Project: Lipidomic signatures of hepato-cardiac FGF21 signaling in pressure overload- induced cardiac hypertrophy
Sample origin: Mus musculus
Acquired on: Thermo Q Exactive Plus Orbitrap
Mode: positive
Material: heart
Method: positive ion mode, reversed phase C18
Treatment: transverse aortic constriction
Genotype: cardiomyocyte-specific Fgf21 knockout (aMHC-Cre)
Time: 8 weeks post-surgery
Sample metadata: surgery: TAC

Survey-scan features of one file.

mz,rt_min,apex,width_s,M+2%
202.1804,0.29,3.2e5,11,-
236.2122,0.29,3.2e5,15,-
152.0709,0.34,3.2e5,15,-
308.1969,0.38,3.0e5,19,-
283.2380,0.41,3.0e5,9,-
186.1684,0.44,3.3e5,10,-
180.1579,0.47,4.0e5,45,-
816.7203,0.60,4.2e5,28,-
152.1265,0.63,3.7e5,44,-
170.0665,0.66,8.1e5,11,-
299.1817,0.66,5.8e5,10,-
151.0355,0.66,5.8e5,7,-
304.2385,0.66,3.7e5,12,-
213.1680,0.69,3.8e5,19,-
239.1584,0.72,4.0e5,31,-
307.2128,0.72,3.6e5,12,-
218.1543,0.76,3.2e5,17,-
256.1909,0.79,3.7e5,38,-
322.2127,0.82,3.9e5,32,-
189.1026,0.82,3.2e5,15,-
836.5955,0.85,6.4e5,17,-
279.2372,0.85,4.3e5,17,-
197.1845,0.85,3.6e5,17,-
231.1606,0.85,3.5e5,9,-
317.2337,0.85,3.4e5,23,-
178.1077,0.88,3.9e5,32,-
228.1345,0.88,3.8e5,15,-
557.3992,0.91,5.8e5,9,-
193.0974,0.91,3.4e5,31,-
309.2173,0.97,4.1e5,32,-
223.1556,0.97,3.7e5,27,-
211.1556,1.04,3.1e5,8,-
307.2130,1.11,4.6e5,12,-
254.1500,1.11,3.7e5,32,-
183.1689,1.11,3.4e5,32,-
170.1372,1.14,3.4e5,13,-
293.1860,1.17,3.7e5,32,-
331.2494,1.29,3.2e5,11,-
186.1280,1.32,3.6e5,31,-
307.2131,1.32,3.5e5,15,-
317.2338,1.36,4.1e5,17,-
257.1497,1.36,3.3e5,17,-
245.1762,1.36,3.3e5,21,-
263.1948,1.39,3.4e5,15,-
259.1655,1.39,3.2e5,11,-
189.1026,1.39,3.2e5,9,-
151.1121,1.39,3.0e5,17,-
816.7205,1.45,3.8e5,41,-
228.1346,1.45,3.8e5,43,-
279.1817,1.45,3.6e5,30,-
193.1613,1.45,3.1e5,40,-
178.1077,1.48,4.3e5,76,-
243.1858,1.48,4.0e5,98,-
308.1970,1.54,3.1e5,25,-
252.1789,1.58,4.3e5,29,-
304.2385,1.58,3.9e5,21,-
198.1968,1.61,3.6e5,23,-
267.2292,1.64,4.2e5,93,-
228.1498,1.64,3.4e5,23,-
233.1287,1.71,3.8e5,46,-
661.4940,1.76,3.8e5,17,-
319.2494,1.80,4.5e5,131,-
268.2383,1.90,4.5e5,62,-
272.1759,1.90,3.4e5,19,-
284.1969,1.90,3.4e5,34,-
280.2213,1.90,3.2e5,25,-
304.2021,1.93,3.6e5,53,-
168.1215,1.93,3.5e5,21,-
216.1709,1.96,3.7e5,74,-
198.1968,1.96,3.5e5,40,-
197.1845,1.96,3.4e5,17,-
186.1280,1.99,4.0e5,36,-
253.2104,2.11,4.6e5,119,-
236.2122,2.11,3.8e5,43,-
188.1648,2.11,3.6e5,21,-
313.2122,2.11,3.0e5,14,-
263.1948,2.15,3.4e5,27,-
151.1121,2.15,3.3e5,41,-
705.5198,2.18,3.2e5,24,-
211.1556,2.21,3.8e5,80,-
186.1684,2.24,3.6e5,20,-
158.1371,2.24,3.4e5,23,-
293.1860,2.30,4.0e5,51,-
331.2494,2.30,3.3e5,9,-
187.1080,2.33,3.9e5,60,-
180.1579,2.37,3.7e5,97,-
183.1688,2.37,3.0e5,11,-
197.1845,2.40,3.7e5,26,-
295.2605,2.40,3.7e5,17,-
193.1612,2.40,3.3e5,21,-
304.2021,2.43,3.4e5,59,-
236.1397,2.46,4.5e5,82,-
213.1963,2.46,3.2e5,8,-
320.2809,2.50,3.5e5,26,-
702.6235,2.53,3.5e5,17,-
233.1287,2.53,3.5e5,17,-
280.2212,2.62,3.3e5,13,-
307.2017,2.65,3.8e5,51,-
262.1551,2.75,5.1e5,258,-
223.1556,2.75,4.8e5,138,-
295.2606,2.75,4.4e5,17,-
186.1280,2.75,3.8e5,21,-
189.1026,2.75,3.8e5,46,-
331.2494,2.75,3.3e5,14,-
319.2607,2.75,3.3e5,14,-
216.1710,2.78,8.0e5,6,-
254.1500,2.78,7.2e5,207,-
230.1865,2.78,6.8e5,140,-
213.1236,2.78,6.1e5,299,-
267.2292,2.78,5.9e5,42,-
294.1813,2.78,5.8e5,313,-
170.1290,2.78,5.5e5,173,-
239.1584,2.78,5.4e5,217,-
293.2448,2.78,5.1e5,174,-
290.1864,2.78,5.0e5,232,-
202.1189,2.78,5.0e5,241,-
212.1477,2.78,4.9e5,271,-
320.2447,2.78,4.5e5,129,-
283.2381,2.78,4.4e5,116,-
310.2126,2.78,4.3e5,28,-
249.2155,2.78,4.3e5,25,-
313.2123,2.78,4.3e5,13,-
259.1654,2.78,4.3e5,121,-
187.1080,2.78,4.3e5,30,-
211.1556,2.78,4.3e5,90,-
308.1969,2.78,4.2e5,41,-
231.1607,2.78,4.2e5,27,-
307.2129,2.78,4.1e5,76,-
275.1867,2.78,4.1e5,94,-
228.1345,2.78,4.1e5,49,-
245.1763,2.78,4.1e5,13,-
264.2151,2.78,4.0e5,13,-
242.1500,2.78,3.5e5,34,-
209.2015,2.78,3.5e5,42,-
183.1688,2.81,3.2e5,13,-
265.1660,3.00,3.5e5,40,-
202.1804,3.03,4.0e5,36,-
236.1397,3.03,3.7e5,12,-
543.3837,3.06,4.3e5,47,-
188.1648,3.06,3.4e5,12,-
256.1657,3.06,3.3e5,12,-
284.1969,3.06,3.3e5,15,-
279.1816,3.09,4.1e5,92,-
157.0973,3.13,3.5e5,17,-
158.1371,3.13,3.3e5,19,-
331.2494,3.15,4.1e5,19,-
170.1372,3.15,4.1e5,115,-
171.1575,3.15,3.5e5,17,-
222.1679,3.18,7.1e5,13,-
817.7237,3.18,4.2e5,38,-
233.1287,3.18,3.9e5,25,-
661.4939,3.18,3.8e5,30,-
320.2810,3.22,3.7e5,19,-
557.3993,3.25,5.7e5,215,-
252.1788,3.25,4.7e5,181,-
187.1080,3.25,4.2e5,28,-
340.3939,3.28,6.2e5,131,-
285.3345,3.28,4.8e5,88,-
682.6549,3.28,4.4e5,51,-
162.1124,3.31,6.0e5,164,-
281.2224,3.31,5.1e5,266,-
186.1279,3.31,4.2e5,84,-
245.1762,3.31,3.8e5,17,-
193.0974,3.38,4.8e5,128,-
159.1211,3.38,3.9e5,20,-
193.1612,3.41,4.3e5,17,-
228.1498,3.44,4.4e5,59,-
243.1857,3.46,4.4e5,58,-
170.1372,3.46,4.1e5,15,-
702.6236,3.50,5.2e5,77,-
202.1804,3.50,4.0e5,20,-
256.1657,3.50,3.7e5,19,-
369.4286,3.59,7.4e5,194,-
162.1028,3.63,4.3e5,25,-
275.1755,3.63,4.1e5,174,-
284.1969,3.63,3.9e5,7,-
189.1025,3.63,3.8e5,11,-
236.1949,3.63,3.4e5,21,-
235.1889,3.66,3.8e5,27,-
209.2014,3.66,3.7e5,13,-
228.1345,3.69,4.2e5,40,-
264.2150,3.72,3.8e5,25,-
249.1792,3.74,6.4e5,311,-
320.2810,3.74,4.3e5,47,-
162.1120,3.78,6.2e5,88,-
265.2101,3.81,5.5e5,79,-
236.2122,3.84,4.3e5,90,-
152.0709,3.84,3.9e5,15,-
314.2227,3.87,6.1e5,332,-
320.2446,3.87,4.7e5,116,-
198.1968,3.87,4.2e5,26,-
188.1647,3.91,4.0e5,43,-
253.2104,3.94,5.2e5,110,-
321.2537,3.94,5.0e5,159,-
307.2129,3.94,4.6e5,77,-
543.3836,3.97,4.3e5,38,-
170.1371,3.97,4.3e5,49,-
208.1528,4.00,5.0e5,256,-
224.1870,4.03,4.5e5,207,-
259.1653,4.03,4.0e5,7,-
307.2493,4.06,4.7e5,258,-
280.2383,4.06,4.3e5,19,-
216.1709,4.06,4.2e5,9,-
189.1026,4.06,3.6e5,23,-
262.1995,4.09,4.9e5,111,-
243.1858,4.09,4.7e5,69,-
245.1942,4.09,4.4e5,252,-
263.1947,4.09,4.1e5,32,-
251.1392,4.12,6.1e5,313,-
283.2380,4.12,4.5e5,185,-
262.2027,4.12,4.0e5,34,-
308.1969,4.12,3.8e5,56,-
331.2493,4.15,4.3e5,58,-
209.2014,4.15,3.7e5,20,-
296.2332,4.19,6.1e5,416,-
228.1498,4.19,4.4e5,54,-
304.2020,4.19,4.3e5,51,-
220.1528,4.28,5.3e5,350,-
178.1077,4.28,5.0e5,118,-
242.1500,4.28,4.0e5,19,-
319.2606,4.31,3.6e5,17,-
236.1397,4.34,4.4e5,56,-
193.1531,4.34,3.9e5,9,-
178.0865,4.37,4.9e5,234,-
317.2337,4.37,4.5e5,176,-
236.2122,4.37,4.3e5,45,-
221.2015,4.37,4.1e5,28,-
285.3345,4.37,4.0e5,25,-
285.2366,4.40,5.1e5,340,-
185.2014,4.44,5.4e5,347,-
223.1555,4.44,4.7e5,69,-
162.1028,4.44,4.7e5,20,-
272.1758,4.44,3.8e5,15,-
236.1868,4.47,8.3e5,118,-
261.2155,4.47,5.7e5,399,-
256.1909,4.47,4.8e5,239,-
265.1660,4.47,4.5e5,43,-
198.1968,4.47,4.3e5,34,-
310.2125,4.47,3.8e5,15,-
268.2383,4.50,5.0e5,171,-
197.1845,4.56,4.1e5,34,-
321.2762,4.59,5.0e5,129,-
262.1995,4.59,4.9e5,32,-
275.1754,4.59,4.2e5,22,-
187.1232,4.62,5.4e5,134,-
162.1126,4.65,6.4e5,55,-
293.1860,4.65,5.1e5,160,-
202.1804,4.65,4.0e5,21,-
263.1948,4.65,3.8e5,13,-
319.2493,4.68,4.9e5,113,-
241.1660,4.68,4.4e5,15,-
279.1816,4.75,4.0e5,11,-
826.5372,4.78,6.2e5,8,-
218.1543,4.81,4.9e5,329,-
320.2810,4.81,4.6e5,24,-
331.2493,4.81,4.3e5,9,-
157.0973,4.84,3.9e5,30,-
193.0974,4.90,4.4e5,8,-
340.3939,4.93,4.9e5,38,-
152.0708,4.93,3.9e5,11,-
617.4673,5.03,4.1e5,14,-
285.3345,5.06,4.8e5,87,-
295.2604,5.06,3.9e5,17,-
178.1076,5.10,3.9e5,9,-
317.2338,5.12,4.8e5,13,-
321.2763,5.12,4.7e5,13,-
293.2448,5.15,4.5e5,88,-
307.2129,5.15,4.2e5,21,-
304.2020,5.15,4.1e5,15,-
320.2446,5.18,5.1e5,26,-
275.1867,5.18,5.0e5,148,-
282.2176,5.18,4.9e5,287,-
283.2017,5.18,4.8e5,313,-
230.1865,5.18,4.6e5,11,-
211.1556,5.18,4.1e5,13,-
202.1804,5.18,3.9e5,15,-
321.2537,5.22,5.3e5,90,-
661.4938,5.22,4.7e5,77,-
178.0865,5.22,4.4e5,36,-
705.5202,5.22,4.3e5,24,-
304.2384,5.25,5.2e5,235,-
162.1028,5.25,4.6e5,49,-
208.1528,5.28,4.6e5,13,-
269.1762,5.31,5.2e5,304,-
289.2023,5.38,6.2e5,313,-
836.5956,5.38,6.1e5,280,-
197.2015,5.38,4.8e5,51,-
170.1371,5.38,4.5e5,64,-
186.1280,5.38,4.3e5,19,-
223.1555,5.38,4.3e5,26,-
162.1124,5.41,5.3e5,21,-
293.1860,5.41,5.2e5,40,-
279.2373,5.41,5.2e5,282,-
243.1858,5.41,4.5e5,57,-
235.1889,5.41,3.9e5,15,-
340.3939,5.41,3.8e5,7,-
308.1969,5.43,4.1e5,19,-
290.1864,5.46,5.4e5,70,-
265.2103,5.46,4.9e5,7,-
236.2122,5.46,4.0e5,11,-
302.2227,5.50,5.1e5,336,-
238.1075,5.50,5.0e5,261,-
331.2494,5.60,4.1e5,15,-
792.5701,5.63,7.8e5,57,-
309.2173,5.63,5.5e5,292,-
880.6227,5.63,5.1e5,36,-
307.2129,5.63,4.5e5,21,-
162.1123,5.66,5.4e5,21,-
322.2126,5.66,5.3e5,298,-
213.1680,5.66,5.1e5,308,-
208.1528,5.66,5.1e5,21,-
276.1707,5.66,4.6e5,44,-
183.1574,5.66,4.5e5,58,-
642.6305,5.66,4.0e5,7,-
252.1821,5.69,4.6e5,30,-
268.2383,5.69,4.4e5,23,-
256.1908,5.69,4.1e5,28,-
162.1028,5.72,4.7e5,11,-
193.0974,5.72,4.4e5,9,-
152.0709,5.72,4.2e5,27,-
265.1660,5.72,4.1e5,30,-
340.3938,5.75,5.0e5,88,-
152.1265,5.75,4.8e5,258,-
822.6007,5.78,6.6e5,8,-
1058.7288,5.85,5.5e5,12,-
864.6237,5.88,7.2e5,15,-
1027.7236,5.88,6.4e5,15,-
385.2738,5.95,6.4e5,13,-
321.2762,6.04,3.9e5,11,-
193.0974,6.04,3.6e5,10,-
200.1839,6.07,3.8e5,10,-
238.1075,6.10,4.5e5,19,-
269.1761,6.10,4.1e5,14,-
244.2020,6.13,4.7e5,25,-
319.2493,6.13,4.6e5,27,-
162.1124,6.13,4.6e5,29,-
275.1867,6.13,4.4e5,23,-
183.1574,6.13,4.1e5,19,-
304.2383,6.13,3.8e5,50,-
230.1501,6.17,6.6e5,31,-
225.1235,6.17,5.0e5,50,-
251.1391,6.17,4.7e5,19,-
617.4675,6.17,4.7e5,29,-
290.1863,6.17,4.7e5,17,-
255.1815,6.17,4.2e5,17,-
281.2223,6.17,4.2e5,27,-
279.1816,6.17,4.0e5,14,-
275.1754,6.17,4.0e5,21,-
800.7256,6.20,8.9e5,84,-
321.2537,6.20,5.4e5,23,-
817.7234,6.23,4.5e5,23,-
1003.7229,6.29,6.7e5,9,-
924.6484,6.29,3.9e5,13,-
804.5532,6.33,6.3e5,10,-
702.6237,6.33,4.6e5,31,-
760.5299,6.36,8.7e5,10,-
222.1681,6.36,5.9e5,21,-
768.5937,6.39,7.9e5,8,-
187.1232,6.39,4.5e5,17,-
300.2070,6.42,4.6e5,23,-
280.1655,6.46,3.8e5,12,-
262.1550,6.46,3.7e5,13,-
979.7235,6.58,5.7e5,11,-
285.3345,6.65,4.6e5,19,-
253.2104,6.68,4.7e5,32,-
158.1370,6.68,4.0e5,13,-
178.0864,6.71,4.6e5,29,-
213.1235,6.71,3.7e5,14,-
155.1545,6.81,5.0e5,52,-
200.1839,6.81,4.7e5,23,-
238.1074,6.81,3.7e5,17,-
320.2809,6.84,4.2e5,11,-
275.2118,6.87,6.3e5,92,-
253.2273,6.87,5.3e5,54,-
625.5201,6.90,5.9e5,8,-
218.1542,6.90,5.1e5,27,-
304.2384,6.90,4.6e5,13,-
321.2762,6.90,4.5e5,29,-
617.4675,6.90,4.4e5,15,-
162.1116,6.90,4.3e5,32,-
788.5221,6.93,8.2e5,8,-
322.2126,6.93,5.1e5,17,-
280.1655,6.93,4.7e5,19,-
293.2448,6.93,4.2e5,23,-
154.1422,6.96,4.8e5,27,-
244.2020,7.00,4.4e5,29,-
256.1908,7.00,4.2e5,44,-
269.1761,7.03,5.6e5,51,-
277.1547,7.03,4.8e5,70,-
812.6087,7.06,8.4e5,21,-
207.1130,7.12,5.4e5,69,-
261.2424,7.12,5.1e5,13,-
230.1501,7.15,7.4e5,49,-
228.1786,7.15,6.5e5,422,-
271.1652,7.15,5.3e5,45,-
193.1450,7.15,5.1e5,91,-
250.1551,7.15,5.1e5,28,-
162.1124,7.15,5.0e5,42,-
238.1074,7.15,4.8e5,30,-
319.2493,7.15,4.4e5,32,-
